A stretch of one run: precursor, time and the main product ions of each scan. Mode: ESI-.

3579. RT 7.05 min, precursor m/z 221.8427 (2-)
221.843 / 1000, 162.839 / 161, 203.832 / 24, 176.837 / 22, 204.884 / 10, 202.887 / 8, 60.928 / 7, 161.893 / 7, 186.873 / 6, 203.876 / 6

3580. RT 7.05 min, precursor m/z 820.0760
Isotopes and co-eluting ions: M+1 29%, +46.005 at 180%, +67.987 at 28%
820.077 / 1000, 60.929 / 514, 701.986 / 260, 708.166 / 184, 236.836 / 178, 646.714 / 167, 287.772 / 160, 247.926 / 149, 272.221 / 148

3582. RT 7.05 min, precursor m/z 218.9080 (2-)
160.842 / 1000, 174.989 / 425, 201.835 / 271, 198.999 / 271, 198.982 / 244, 178.993 / 239, 170.987 / 184, 175.037 / 168, 129.866 / 165, 190.992 / 164

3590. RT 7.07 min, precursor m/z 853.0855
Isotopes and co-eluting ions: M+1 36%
218.160 / 1000, 853.083 / 996, 279.234 / 266, 213.015 / 222, 214.984 / 207, 152.151 / 182, 330.303 / 179, 113.845 / 175, 528.305 / 173, 65.064 / 167

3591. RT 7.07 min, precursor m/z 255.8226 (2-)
219.846 / 1000

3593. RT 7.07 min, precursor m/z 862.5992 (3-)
702.333 / 1000, 2572.338 / 721, 2513.362 / 706

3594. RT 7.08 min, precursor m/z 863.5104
702.373 / 1000, 60.925 / 776, 213.014 / 755, 435.020 / 682, 60.928 / 452, 280.051 / 404, 176.095 / 369, 835.027 / 350

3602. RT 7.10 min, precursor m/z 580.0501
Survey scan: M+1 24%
580.050 / 1000, 367.034 / 69, 559.035 / 19, 560.044 / 16, 60.929 / 14, 491.046 / 10, 471.027 / 9, 540.039 / 7

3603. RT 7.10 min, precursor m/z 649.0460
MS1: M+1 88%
649.046 / 1000, 435.023 / 231, 60.930 / 36, 387.024 / 29, 629.037 / 28, 213.014 / 24, 367.022 / 22, 580.047 / 20, 347.015 / 20, 594.582 / 15

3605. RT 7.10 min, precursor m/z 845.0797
301.217 / 1000, 219.007 / 904, 275.203 / 889, 845.077 / 465, 78.958 / 295, 372.178 / 249, 218.985 / 244, 276.209 / 235, 474.719 / 233, 262.968 / 227

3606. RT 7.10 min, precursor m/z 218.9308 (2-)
160.842 / 1000, 174.990 / 377, 201.835 / 354, 199.000 / 231, 198.981 / 202, 178.992 / 202, 170.987 / 175, 201.880 / 152, 129.866 / 150, 184.876 / 119

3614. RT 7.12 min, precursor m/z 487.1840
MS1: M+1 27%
259.107 / 1000, 487.184 / 669, 73.040 / 658, 215.884 / 371, 215.858 / 82, 406.998 / 50, 85.040 / 49, 173.059 / 48, 344.989 / 45, 273.237 / 44

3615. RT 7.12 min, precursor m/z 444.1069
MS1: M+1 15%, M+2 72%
160.842 / 1000, 444.106 / 408, 162.839 / 211, 219.092 / 74

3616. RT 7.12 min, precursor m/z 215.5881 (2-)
125.872 / 1000, 157.863 / 293, 126.881 / 66, 194.988 / 55, 170.871 / 36, 166.992 / 34, 122.894 / 32

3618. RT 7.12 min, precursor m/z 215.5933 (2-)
125.872 / 1000, 157.863 / 265, 126.880 / 78, 194.988 / 59, 170.871 / 39, 166.993 / 35, 219.092 / 32

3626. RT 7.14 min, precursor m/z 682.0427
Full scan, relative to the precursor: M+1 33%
453.034 / 1000, 682.041 / 500, 213.015 / 338, 143.011 / 183, 60.927 / 119, 650.047 / 72, 229.010 / 70, 160.841 / 57, 239.011 / 52, 653.734 / 45

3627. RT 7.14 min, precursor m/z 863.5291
60.929 / 1000, 701.449 / 520, 213.015 / 468, 250.763 / 405, 435.027 / 395, 635.034 / 379, 292.995 / 345

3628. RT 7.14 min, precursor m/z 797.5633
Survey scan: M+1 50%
283.265 / 1000, 797.565 / 437, 215.775 / 303, 513.290 / 101, 215.750 / 43, 685.117 / 36, 96.959 / 32, 789.633 / 32, 563.308 / 31

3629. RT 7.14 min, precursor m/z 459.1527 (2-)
245.091 / 1000, 459.157 / 328, 215.958 / 145, 215.985 / 106, 60.747 / 55, 222.849 / 38, 162.838 / 37, 160.842 / 36, 379.001 / 31

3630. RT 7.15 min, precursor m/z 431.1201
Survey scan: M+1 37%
231.075 / 1000, 199.037 / 700, 173.058 / 355, 215.950 / 288, 411.004 / 183, 215.976 / 143, 431.121 / 142, 390.987 / 118, 162.838 / 109, 160.841 / 93

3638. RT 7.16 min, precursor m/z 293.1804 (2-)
293.180 / 1000, 96.959 / 497, 215.908 / 57, 252.988 / 48, 215.881 / 43, 272.995 / 43, 60.755 / 27, 162.838 / 17

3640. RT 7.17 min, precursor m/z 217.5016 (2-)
127.870 / 1000, 159.860 / 301, 172.992 / 168, 215.555 / 125, 145.027 / 109, 215.582 / 81, 128.877 / 78, 158.846 / 60, 181.897 / 59, 125.872 / 52

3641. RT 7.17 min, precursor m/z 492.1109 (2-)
220.853 / 1000, 456.135 / 568, 219.000 / 243, 184.877 / 111, 60.580 / 103, 202.886 / 83, 219.022 / 83, 55.586 / 71, 95.570 / 68, 221.440 / 67

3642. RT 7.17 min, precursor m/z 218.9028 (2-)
160.842 / 1000, 174.990 / 626, 198.999 / 390, 198.982 / 346, 178.993 / 343, 201.835 / 317, 170.987 / 195, 127.869 / 168, 175.037 / 162, 184.876 / 162

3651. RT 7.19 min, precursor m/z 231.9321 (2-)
175.942 / 1000, 99.925 / 940, 127.869 / 795, 215.725 / 582, 115.920 / 577, 187.942 / 560, 116.928 / 477, 143.951 / 436, 186.934 / 404, 100.933 / 353

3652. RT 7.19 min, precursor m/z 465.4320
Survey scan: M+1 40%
465.432 / 1000, 96.959 / 23, 60.931 / 20, 146.938 / 18, 173.925 / 15, 168.891 / 14, 60.928 / 14

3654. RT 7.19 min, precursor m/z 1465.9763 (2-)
301.709 / 1000, 708.807 / 732, 186.631 / 359, 973.967 / 349, 1325.968 / 344, 1249.555 / 317, 462.629 / 306, 151.790 / 284, 103.109 / 280, 366.035 / 277

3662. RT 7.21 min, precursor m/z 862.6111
215.052 / 1000, 60.933 / 179, 213.016 / 91, 215.028 / 75, 308.272 / 74, 435.029 / 65, 740.275 / 63, 132.917 / 61

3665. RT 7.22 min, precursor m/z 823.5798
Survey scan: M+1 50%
309.281 / 1000, 215.950 / 815, 823.576 / 356, 215.925 / 340, 592.065 / 111, 700.530 / 105, 447.805 / 102, 292.035 / 98

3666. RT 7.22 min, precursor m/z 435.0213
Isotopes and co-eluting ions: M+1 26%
435.023 / 1000, 215.924 / 57, 415.019 / 27, 327.005 / 25, 347.012 / 19, 54.042 / 6, 70.046 / 6, 156.897 / 5, 395.011 / 5

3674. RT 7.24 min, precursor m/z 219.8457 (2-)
219.845 / 1000, 160.842 / 118, 202.887 / 16, 201.835 / 15, 184.876 / 14, 129.867 / 11, 201.880 / 9, 159.893 / 6, 143.899 / 5

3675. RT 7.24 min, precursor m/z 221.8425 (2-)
221.843 / 1000, 162.839 / 189, 176.837 / 29, 203.832 / 26, 186.873 / 10, 204.884 / 10, 203.876 / 8, 201.879 / 8, 202.886 / 7, 239.853 / 6

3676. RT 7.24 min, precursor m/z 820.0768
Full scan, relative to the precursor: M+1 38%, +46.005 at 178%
820.078 / 1000, 277.218 / 396, 60.928 / 379, 275.202 / 215, 425.425 / 141, 634.782 / 137, 562.820 / 137, 79.887 / 134, 198.210 / 129, 163.214 / 128

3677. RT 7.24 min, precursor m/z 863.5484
213.014 / 1000, 60.929 / 844, 701.491 / 641, 60.932 / 398, 167.830 / 398, 226.971 / 391, 60.999 / 337

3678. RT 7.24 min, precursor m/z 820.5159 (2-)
277.219 / 1000, 60.926 / 545, 701.486 / 384, 275.203 / 370, 732.879 / 285, 58.092 / 227, 517.979 / 211, 310.004 / 210

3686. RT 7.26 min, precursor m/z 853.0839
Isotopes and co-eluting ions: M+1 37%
277.217 / 1000, 218.120 / 618, 853.096 / 513, 241.012 / 340, 78.958 / 282, 152.995 / 200, 213.016 / 174, 343.109 / 129, 92.019 / 128, 763.404 / 123

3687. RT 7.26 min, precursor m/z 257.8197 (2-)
221.843 / 1000, 219.846 / 474

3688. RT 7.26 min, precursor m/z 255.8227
219.846 / 1000

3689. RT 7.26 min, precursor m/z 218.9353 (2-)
160.842 / 1000, 174.990 / 198, 201.835 / 152, 199.000 / 140, 198.982 / 123, 178.992 / 106, 190.992 / 69, 129.866 / 64, 170.986 / 61, 201.879 / 50

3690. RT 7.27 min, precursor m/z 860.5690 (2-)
347.260 / 1000, 281.249 / 526, 826.563 / 480, 365.270 / 161, 701.554 / 124, 160.842 / 110, 188.881 / 73, 353.229 / 66

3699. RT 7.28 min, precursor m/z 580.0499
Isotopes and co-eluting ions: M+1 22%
580.050 / 1000, 367.036 / 85, 60.930 / 23, 560.046 / 17, 559.034 / 13, 491.050 / 10, 60.927 / 9

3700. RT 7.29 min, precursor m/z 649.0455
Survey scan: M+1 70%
649.047 / 1000, 435.023 / 224, 629.042 / 41, 60.928 / 32, 347.013 / 29, 387.026 / 27, 213.014 / 25, 367.017 / 21, 431.269 / 16, 580.052 / 16

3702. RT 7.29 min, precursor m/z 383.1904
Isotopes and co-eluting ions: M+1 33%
116.928 / 1000, 383.190 / 884, 99.925 / 493, 115.920 / 224, 100.933 / 192, 84.938 / 102, 362.993 / 79, 371.189 / 48, 322.997 / 46, 83.049 / 33

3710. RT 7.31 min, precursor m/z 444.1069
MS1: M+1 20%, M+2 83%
160.842 / 1000, 444.107 / 355, 215.841 / 36

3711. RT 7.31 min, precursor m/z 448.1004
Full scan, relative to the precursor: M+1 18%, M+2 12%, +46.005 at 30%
164.836 / 1000, 448.101 / 385, 162.839 / 77

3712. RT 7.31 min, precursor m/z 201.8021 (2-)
164.836 / 1000, 201.802 / 832, 166.833 / 312, 159.893 / 50, 219.846 / 40, 141.867 / 37

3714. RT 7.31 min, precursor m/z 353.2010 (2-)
353.201 / 1000, 96.959 / 345, 216.705 / 68, 332.996 / 38, 122.975 / 36, 216.679 / 26, 60.682 / 20, 312.991 / 20, 266.987 / 20, 79.956 / 19

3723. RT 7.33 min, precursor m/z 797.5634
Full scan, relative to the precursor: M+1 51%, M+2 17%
283.265 / 1000, 797.562 / 453, 513.289 / 74, 96.959 / 48, 60.928 / 45

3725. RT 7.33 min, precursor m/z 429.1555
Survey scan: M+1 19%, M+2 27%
162.893 / 1000, 429.155 / 854, 161.894 / 76, 283.266 / 35

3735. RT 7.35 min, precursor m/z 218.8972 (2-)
160.842 / 1000, 174.989 / 62, 215.987 / 53, 199.000 / 44, 198.981 / 38, 178.993 / 36

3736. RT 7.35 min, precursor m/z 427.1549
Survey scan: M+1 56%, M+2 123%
427.155 / 1000, 160.892 / 971, 159.893 / 160, 161.894 / 43, 80.964 / 38

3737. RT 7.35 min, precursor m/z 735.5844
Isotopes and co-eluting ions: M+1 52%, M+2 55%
215.673 / 1000, 60.784 / 193, 266.069 / 97, 60.781 / 91, 173.877 / 87

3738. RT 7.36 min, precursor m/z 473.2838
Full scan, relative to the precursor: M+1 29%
473.284 / 1000, 162.839 / 250, 164.835 / 87, 205.159 / 47, 163.839 / 26, 457.255 / 16, 160.842 / 12, 239.916 / 10, 452.994 / 10, 276.185 / 9

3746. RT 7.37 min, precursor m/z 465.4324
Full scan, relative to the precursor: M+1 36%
465.432 / 1000, 216.881 / 27, 96.959 / 26, 429.996 / 8, 211.113 / 8, 146.938 / 8, 102.948 / 6, 61.987 / 6, 323.168 / 5

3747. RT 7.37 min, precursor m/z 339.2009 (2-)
339.201 / 1000, 183.012 / 105, 215.676 / 59, 318.985 / 26, 290.987 / 17, 96.959 / 11, 60.780 / 10, 99.925 / 10, 60.783 / 10, 298.995 / 9

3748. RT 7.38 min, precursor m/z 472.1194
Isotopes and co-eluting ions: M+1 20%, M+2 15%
162.839 / 1000, 472.120 / 373, 216.048 / 51, 160.841 / 34

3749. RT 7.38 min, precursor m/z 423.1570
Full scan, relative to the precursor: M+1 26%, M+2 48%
156.894 / 1000, 423.157 / 816

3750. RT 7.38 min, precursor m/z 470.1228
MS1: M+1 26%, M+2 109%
160.842 / 1000, 470.121 / 367, 411.135 / 65

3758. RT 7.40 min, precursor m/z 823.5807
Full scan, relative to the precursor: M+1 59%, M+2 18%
823.579 / 1000, 309.281 / 988, 277.216 / 148, 276.206 / 115, 278.221 / 104, 513.293 / 83, 562.005 / 55, 58.991 / 48, 93.083 / 46

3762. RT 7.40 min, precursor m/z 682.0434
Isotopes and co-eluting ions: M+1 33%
453.034 / 1000, 682.044 / 505, 213.014 / 312, 143.011 / 176, 650.055 / 134, 60.927 / 129, 160.842 / 76, 239.012 / 70, 229.010 / 69, 668.065 / 61

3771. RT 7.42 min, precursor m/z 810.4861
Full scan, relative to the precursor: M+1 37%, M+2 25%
277.218 / 1000, 275.203 / 853, 301.702 / 243, 291.084 / 181, 127.056 / 180, 422.504 / 141

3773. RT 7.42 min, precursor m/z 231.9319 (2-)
175.941 / 1000, 99.925 / 992, 187.942 / 645, 115.920 / 619, 186.934 / 563, 116.928 / 526, 143.951 / 451, 100.933 / 374, 142.943 / 355, 127.869 / 352

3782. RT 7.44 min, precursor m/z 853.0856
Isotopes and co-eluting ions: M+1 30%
853.087 / 1000, 60.934 / 381, 301.709 / 257, 277.222 / 180, 589.799 / 152, 78.958 / 142, 354.881 / 140, 788.560 / 138, 401.723 / 137, 213.014 / 136

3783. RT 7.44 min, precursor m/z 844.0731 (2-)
844.077 / 1000, 215.746 / 804, 347.257 / 233, 281.247 / 196, 473.797 / 89, 211.175 / 88, 494.853 / 86, 138.698 / 72

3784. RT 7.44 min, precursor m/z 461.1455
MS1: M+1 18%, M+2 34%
429.156 / 1000, 162.893 / 907, 440.996 / 184, 301.707 / 130, 60.930 / 100, 161.894 / 94, 420.990 / 73, 160.842 / 66, 162.839 / 59, 400.988 / 51

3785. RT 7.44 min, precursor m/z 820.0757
275.202 / 1000, 277.218 / 929, 60.928 / 90, 820.077 / 89, 78.958 / 75, 760.495 / 64, 422.273 / 54, 231.209 / 53, 60.931 / 53, 701.487 / 48

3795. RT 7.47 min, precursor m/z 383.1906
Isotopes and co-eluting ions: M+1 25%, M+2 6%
116.928 / 1000, 383.190 / 919, 99.925 / 501, 115.920 / 197, 215.176 / 178, 100.933 / 168, 84.938 / 108, 339.200 / 51, 83.049 / 46, 371.190 / 42

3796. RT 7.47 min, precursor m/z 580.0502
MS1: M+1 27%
580.050 / 1000, 367.035 / 77, 60.930 / 24, 559.034 / 18, 560.044 / 18, 301.703 / 17, 491.045 / 13, 521.462 / 12, 540.024 / 9, 222.212 / 9

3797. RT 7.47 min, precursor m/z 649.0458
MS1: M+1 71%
649.046 / 1000, 435.022 / 179, 218.991 / 40, 629.036 / 37, 218.966 / 28, 580.052 / 26, 213.015 / 24, 347.011 / 24, 367.020 / 24, 387.027 / 22

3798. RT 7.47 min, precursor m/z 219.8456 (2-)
219.845 / 1000, 160.842 / 565, 201.834 / 29

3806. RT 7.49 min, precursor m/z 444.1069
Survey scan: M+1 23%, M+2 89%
160.842 / 1000, 444.107 / 358, 215.836 / 33

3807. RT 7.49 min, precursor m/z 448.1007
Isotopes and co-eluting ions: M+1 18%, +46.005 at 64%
164.836 / 1000, 448.101 / 394, 162.839 / 86, 218.128 / 44

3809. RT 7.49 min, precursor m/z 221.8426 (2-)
221.843 / 1000, 162.839 / 419, 203.832 / 27, 176.837 / 25

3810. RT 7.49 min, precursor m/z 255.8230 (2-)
219.845 / 1000

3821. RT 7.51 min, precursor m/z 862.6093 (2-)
213.015 / 1000, 60.928 / 661, 60.931 / 544, 737.303 / 519, 701.387 / 460, 67.052 / 409, 227.769 / 408, 75.275 / 406, 239.948 / 396, 210.012 / 392

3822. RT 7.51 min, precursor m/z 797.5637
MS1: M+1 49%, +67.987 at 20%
283.265 / 1000, 797.566 / 524, 701.343 / 123, 60.927 / 122, 513.289 / 90, 96.959 / 74, 86.938 / 67, 206.180 / 67, 296.353 / 65, 449.242 / 62

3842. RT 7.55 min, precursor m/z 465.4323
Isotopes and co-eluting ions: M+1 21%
465.432 / 1000, 96.959 / 18, 444.995 / 16, 146.938 / 14, 173.926 / 13, 230.922 / 13, 300.989 / 12, 102.948 / 11, 182.015 / 11, 142.818 / 11

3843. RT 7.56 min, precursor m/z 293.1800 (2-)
293.180 / 1000, 96.959 / 529, 272.997 / 68, 252.987 / 57, 217.498 / 34, 301.649 / 19, 301.716 / 18

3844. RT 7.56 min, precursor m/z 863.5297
219.092 / 1000, 213.015 / 375, 435.019 / 243, 314.062 / 216, 417.192 / 210, 105.003 / 185, 83.089 / 175

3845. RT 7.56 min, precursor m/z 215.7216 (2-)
125.872 / 1000, 157.863 / 292, 126.880 / 87, 170.871 / 41, 60.930 / 37, 194.987 / 36, 166.992 / 33

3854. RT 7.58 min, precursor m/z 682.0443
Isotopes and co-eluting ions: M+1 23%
453.034 / 1000, 682.044 / 513, 213.015 / 317, 143.011 / 201, 650.055 / 99, 229.010 / 81, 92.995 / 42, 326.882 / 42, 247.738 / 42, 91.103 / 41

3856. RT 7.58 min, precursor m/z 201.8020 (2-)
164.836 / 1000, 201.802 / 852, 166.833 / 289, 159.893 / 139, 219.846 / 48, 141.868 / 40

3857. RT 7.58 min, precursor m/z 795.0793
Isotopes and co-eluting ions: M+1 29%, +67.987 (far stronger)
215.771 / 1000, 795.080 / 297, 261.132 / 106, 374.260 / 96, 459.432 / 91, 61.962 / 87

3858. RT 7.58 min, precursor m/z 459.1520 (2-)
245.091 / 1000, 459.153 / 289, 215.744 / 141, 215.771 / 137, 60.768 / 35, 301.658 / 34, 160.840 / 34

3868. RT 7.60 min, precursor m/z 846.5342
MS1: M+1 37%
219.008 / 1000, 275.202 / 765, 303.234 / 672, 437.785 / 233, 713.060 / 228, 224.094 / 228, 491.230 / 212, 292.284 / 211, 224.068 / 190

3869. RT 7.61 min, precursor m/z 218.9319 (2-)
160.841 / 1000, 215.963 / 419, 174.990 / 369, 178.993 / 284, 199.001 / 284, 201.835 / 275, 198.982 / 251, 170.988 / 208, 129.866 / 146, 184.877 / 134

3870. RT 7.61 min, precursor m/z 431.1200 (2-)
231.075 / 1000, 199.037 / 642, 173.058 / 429, 215.949 / 298, 411.006 / 238, 431.122 / 218, 215.976 / 195, 390.992 / 176, 370.993 / 90, 60.747 / 77

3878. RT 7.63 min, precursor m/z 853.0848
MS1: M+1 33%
853.088 / 1000, 702.091 / 280, 213.014 / 248, 60.929 / 217, 152.995 / 152, 105.077 / 146, 60.067 / 134, 117.114 / 111

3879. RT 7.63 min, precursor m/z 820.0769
820.078 / 1000, 275.202 / 668, 277.218 / 593, 251.203 / 225, 301.217 / 207, 169.920 / 180, 640.325 / 178, 788.205 / 162, 115.864 / 159, 165.009 / 150

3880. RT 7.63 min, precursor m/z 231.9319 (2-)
175.942 / 1000, 99.925 / 921, 115.920 / 667, 187.941 / 590, 116.928 / 541, 127.870 / 533, 186.934 / 467, 143.952 / 455, 100.933 / 369, 142.943 / 354

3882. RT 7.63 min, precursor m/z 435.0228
435.023 / 1000, 215.929 / 60, 327.005 / 26, 347.013 / 23, 415.023 / 23, 395.007 / 11, 374.995 / 7, 307.000 / 7, 367.012 / 7, 97.947 / 5

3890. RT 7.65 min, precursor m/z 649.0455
649.046 / 1000, 435.023 / 192, 215.171 / 173, 629.037 / 43, 215.196 / 31, 580.052 / 28, 213.016 / 26, 387.021 / 17, 68.074 / 15, 510.875 / 15

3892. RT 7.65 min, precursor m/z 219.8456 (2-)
219.845 / 1000, 160.842 / 138, 201.835 / 25, 129.866 / 16, 202.887 / 14, 184.877 / 13, 201.880 / 12, 159.893 / 9, 166.866 / 6, 158.886 / 5

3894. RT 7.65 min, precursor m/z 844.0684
60.927 / 1000, 844.075 / 703, 702.102 / 671, 347.260 / 571, 333.779 / 500, 724.993 / 490, 590.152 / 488, 314.992 / 446, 348.668 / 436

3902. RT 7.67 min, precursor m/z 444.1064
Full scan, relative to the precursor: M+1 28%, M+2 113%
160.842 / 1000, 444.107 / 417, 218.936 / 47, 162.839 / 36

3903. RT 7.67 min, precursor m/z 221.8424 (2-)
221.843 / 1000, 162.839 / 165, 176.837 / 22, 203.831 / 21, 216.157 / 20, 186.873 / 10, 204.884 / 10, 216.130 / 9, 203.876 / 9, 184.876 / 7

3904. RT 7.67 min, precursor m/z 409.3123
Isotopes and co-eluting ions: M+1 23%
409.312 / 1000, 219.086 / 39, 126.880 / 25, 125.873 / 18, 388.987 / 15, 348.996 / 15, 352.242 / 10, 87.044 / 9, 270.102 / 9, 154.982 / 8

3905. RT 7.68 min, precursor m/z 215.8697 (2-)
125.872 / 1000, 157.862 / 265, 126.880 / 99, 218.152 / 65, 170.870 / 43

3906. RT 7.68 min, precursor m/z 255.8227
219.845 / 1000

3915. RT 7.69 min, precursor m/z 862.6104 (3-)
219.002 / 1000

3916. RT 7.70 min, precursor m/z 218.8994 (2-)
160.842 / 1000, 174.990 / 668, 198.999 / 559, 178.993 / 520, 198.982 / 376, 201.835 / 302, 190.992 / 292, 170.987 / 285, 60.930 / 225, 175.037 / 178

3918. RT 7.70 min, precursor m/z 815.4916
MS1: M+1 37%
60.926 / 1000, 277.217 / 876, 701.725 / 764, 694.929 / 416, 469.142 / 361, 77.089 / 357

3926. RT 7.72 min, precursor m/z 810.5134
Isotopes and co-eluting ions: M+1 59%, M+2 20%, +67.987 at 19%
275.203 / 1000, 347.259 / 708, 327.235 / 604, 78.958 / 390, 283.244 / 384, 301.218 / 261, 365.273 / 187, 500.275 / 154, 168.044 / 144, 148.835 / 140

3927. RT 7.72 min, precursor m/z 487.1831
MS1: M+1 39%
259.107 / 1000, 73.040 / 699, 487.185 / 646, 60.929 / 102, 173.058 / 94, 60.932 / 93, 268.915 / 55, 446.996 / 54, 426.995 / 52, 85.040 / 51

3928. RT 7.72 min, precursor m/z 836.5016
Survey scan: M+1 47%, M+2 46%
301.219 / 1000, 277.219 / 984, 60.929 / 706, 701.857 / 550, 78.958 / 401, 225.934 / 335, 96.960 / 281, 80.026 / 262, 130.018 / 255

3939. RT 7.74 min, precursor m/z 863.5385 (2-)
301.661 / 1000, 435.020 / 760, 702.075 / 724, 213.013 / 438, 367.014 / 385, 901.562 / 353, 356.656 / 322, 361.088 / 321, 670.983 / 319, 623.614 / 297

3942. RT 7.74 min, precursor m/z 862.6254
301.704 / 1000, 213.013 / 914, 60.925 / 840, 60.928 / 656, 702.532 / 612, 237.993 / 409, 702.667 / 392, 163.905 / 386, 299.249 / 365, 162.144 / 348

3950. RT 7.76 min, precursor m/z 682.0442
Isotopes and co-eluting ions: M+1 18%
453.034 / 1000, 682.044 / 513, 213.014 / 459, 143.011 / 188, 650.054 / 72, 229.010 / 54, 242.219 / 51, 239.009 / 50, 169.807 / 45, 143.884 / 40

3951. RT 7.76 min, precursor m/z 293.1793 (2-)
293.180 / 1000, 96.959 / 514, 252.987 / 65, 272.996 / 56, 60.928 / 24, 60.932 / 23, 233.004 / 22, 242.986 / 21, 244.982 / 19, 216.990 / 16

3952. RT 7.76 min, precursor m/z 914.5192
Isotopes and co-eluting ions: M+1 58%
112.985 / 1000, 711.974 / 394, 281.250 / 341, 301.715 / 245, 711.842 / 219, 426.414 / 199, 799.619 / 169, 903.512 / 163, 365.271 / 158, 77.947 / 156

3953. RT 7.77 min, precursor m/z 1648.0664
215.672 / 1000, 301.218 / 172, 277.216 / 163, 470.069 / 99, 333.927 / 96, 155.180 / 90, 143.260 / 80, 513.659 / 79

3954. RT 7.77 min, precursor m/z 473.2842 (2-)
473.283 / 1000, 215.652 / 231, 215.678 / 113, 60.783 / 73, 301.707 / 50, 205.160 / 48, 452.981 / 46, 188.675 / 38, 392.983 / 33, 364.985 / 31

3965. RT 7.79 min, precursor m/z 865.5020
301.705 / 1000, 60.931 / 991, 701.559 / 852, 408.995 / 405, 318.669 / 398, 213.015 / 380, 179.024 / 372, 243.949 / 370, 121.105 / 347

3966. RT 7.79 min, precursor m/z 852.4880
152.996 / 1000, 301.216 / 893, 60.928 / 892, 78.958 / 696, 213.015 / 630, 701.660 / 541, 297.347 / 461, 424.287 / 437, 328.045 / 433, 65.064 / 425

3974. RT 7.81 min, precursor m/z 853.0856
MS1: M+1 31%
853.084 / 1000, 152.995 / 576, 60.932 / 336, 301.218 / 302, 78.958 / 271, 701.547 / 232, 60.928 / 173, 714.699 / 159, 329.078 / 150, 430.166 / 147

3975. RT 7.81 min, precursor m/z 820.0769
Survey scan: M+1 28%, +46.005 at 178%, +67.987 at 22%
820.078 / 1000, 275.203 / 229, 277.217 / 166, 93.993 / 144, 137.817 / 142, 315.186 / 139, 230.158 / 133, 759.138 / 126, 99.021 / 109

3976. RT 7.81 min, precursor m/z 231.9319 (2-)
175.941 / 1000, 99.925 / 898, 187.941 / 690, 115.920 / 640, 143.951 / 518, 186.934 / 479, 116.928 / 432, 100.933 / 374, 142.943 / 347, 129.935 / 320

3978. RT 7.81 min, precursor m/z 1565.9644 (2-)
711.169 / 1000, 199.579 / 396, 544.594 / 368, 115.844 / 353, 113.391 / 321, 108.291 / 319

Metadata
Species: Danio rerio
Instrument: Thermo Q Exactive HF-X Orbitrap
Genotype: wild type
Method: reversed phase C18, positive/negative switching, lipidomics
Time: 4 weeks
Material: muscle
Sample: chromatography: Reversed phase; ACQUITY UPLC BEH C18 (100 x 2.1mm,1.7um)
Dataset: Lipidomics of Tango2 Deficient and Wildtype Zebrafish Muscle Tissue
